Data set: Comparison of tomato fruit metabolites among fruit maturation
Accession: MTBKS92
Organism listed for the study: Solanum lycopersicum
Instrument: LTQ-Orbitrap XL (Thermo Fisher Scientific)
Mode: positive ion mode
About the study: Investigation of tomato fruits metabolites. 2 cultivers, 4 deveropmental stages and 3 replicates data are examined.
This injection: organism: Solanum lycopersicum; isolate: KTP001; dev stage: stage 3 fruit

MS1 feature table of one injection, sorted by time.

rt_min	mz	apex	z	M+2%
61.16	265.253	5.3e5	1	-
61.16	247.242	3.4e5	1	-
61.19	282.279	1.2e7	1	2
61.72	102.091	8.5e5	-	-
62.00	102.091	8.2e5	-	-
62.24	282.279	1.4e6	1	2
62.79	102.091	8.3e5	-	-
63.05	102.091	9.8e5	-	-
63.08	354.337	3.0e5	1	-
63.27	102.091	9.6e5	-	-
63.50	102.091	8.8e5	-	-
64.14	102.091	8.9e5	-	-
64.27	102.091	9.5e5	-	-
64.43	102.091	9.6e5	-	-
64.53	102.091	9.2e5	-	-
64.75	102.091	1.1e6	-	-
64.98	102.091	9.7e5	-	-
65.40	102.091	8.4e5	-	-
65.46	102.091	9.7e5	-	-
66.11	102.091	9.2e5	-	-
66.68	102.091	1.0e6	-	-
66.74	284.295	1.0e6	1	-
67.04	102.091	8.1e5	-	-
67.72	102.091	9.8e5	-	-
67.85	102.091	9.3e5	-	-
68.14	102.091	9.0e5	-	-
68.27	102.091	9.4e5	-	-
68.79	102.091	8.0e5	-	-
68.89	102.091	9.0e5	-	-
69.28	102.091	9.1e5	-	-
69.60	102.091	8.6e5	-	-
69.83	732.562	3.0e5	1	10
69.86	954.615	9.5e5	1	16
69.86	613.482	7.1e5	1	12
70.09	102.091	8.7e5	-	-
70.18	102.091	7.3e5	-	-
70.35	102.091	8.9e5	-	-
70.73	102.091	8.4e5	-	-
70.93	102.091	8.0e5	-	-
71.22	102.091	8.6e5	-	-
71.35	102.091	7.5e5	-	-
71.94	102.091	8.2e5	-	-
72.39	102.091	8.1e5	-	-
72.62	102.091	7.8e5	-	-
72.66	714.551	4.2e6	1	9
72.66	696.541	1.4e6	1	9
72.66	736.491	3.4e5	1	9
73.28	102.091	6.3e5	-	-
73.28	715.555	5.8e5	1	-
73.99	102.091	7.5e5	-	-
74.09	338.342	1.4e7	1	3
74.09	102.091	7.6e5	-	-
74.30	102.091	7.4e5	-	-
75.11	102.091	7.1e5	-	-
75.11	338.342	7.1e5	1	3
75.50	102.091	7.3e5	-	-
76.02	932.631	6.9e5	1	17
76.02	591.498	3.4e5	1	8
76.36	738.507	2.3e6	1	10
76.62	613.482	1.2e6	1	11
76.65	792.562	2.4e6	1	13
76.91	568.427	8.2e5	1	7
77.07	102.091	7.3e5	-	-
77.42	102.091	5.4e5	-	-
77.75	102.091	6.2e5	-	-
78.46	102.091	5.6e5	-	-
78.66	102.091	5.6e5	-	-
79.12	934.646	5.7e5	1	17
79.22	778.538	4.0e5	1	12
79.25	102.091	4.5e5	-	-
79.39	794.578	1.1e6	1	11
79.39	102.091	5.8e5	-	-
79.42	615.498	3.7e5	1	8
79.65	340.357	3.1e5	1	-
79.84	102.091	4.7e5	-	-
80.61	102.091	4.4e5	-	-
80.83	740.522	3.7e6	1	11
80.83	102.091	4.3e5	-	-
80.96	102.091	4.2e5	-	-
81.14	714.507	2.1e6	1	10
81.14	102.091	4.4e5	-	-
81.31	427.378	4.5e5	1	3
81.92	102.091	3.5e5	-	-
82.05	796.593	4.6e5	1	13
82.09	770.578	4.1e5	1	11
82.51	102.091	3.3e5	-	-
83.83	102.091	3.3e5	-	-
84.58	772.593	3.8e5	1	10
86.06	309.998	7.9e5	-	-
88.45	680.480	8.9e5	1	10
88.45	663.453	8.0e5	1	11
89.14	380.032	6.9e5	-	-
89.53	308.001	8.9e5	-	-
90.38	684.203	1.0e6	1	31
92.51	379.038	3.7e5	-	-
94.01	235.180	6.9e6	1	1
94.31	758.222	4.0e5	1	34
97.97	184.986	1.8e6	1	39
97.97	167.013	7.0e5	-	-
97.97	143.959	5.5e5	-	-
97.97	139.988	3.1e5	-	-
97.97	140.996	3.1e5	-	-
97.99	113.964	4.2e5	-	-
97.99	100.510	3.3e5	-	-
98.02	122.964	5.0e5	-	-
98.04	141.959	1.6e6	1	-
98.04	182.985	1.3e6	1	-
98.04	102.091	8.6e5	-	-
98.09	158.003	9.7e5	-	-
98.12	122.964	6.3e5	1	-
98.12	113.964	6.1e5	1	-
98.12	110.020	3.8e5	-	-
98.18	158.003	1.2e6	-	-
98.21	132.004	4.4e5	1	-
98.24	141.959	1.3e6	-	-
98.29	141.959	1.6e6	-	-
98.35	158.003	1.4e6	-	-
98.47	158.003	1.6e6	-	-
98.71	102.091	1.1e6	-	-
98.71	141.959	8.4e5	-	-
98.81	158.003	1.5e6	-	-
98.96	158.003	1.5e6	-	-
99.14	102.091	1.3e6	-	-
99.39	102.091	1.2e6	-	-
99.42	141.959	6.5e5	-	-
99.51	102.091	1.1e6	-	-
99.63	102.091	1.1e6	-	-
99.72	141.959	6.0e5	-	-
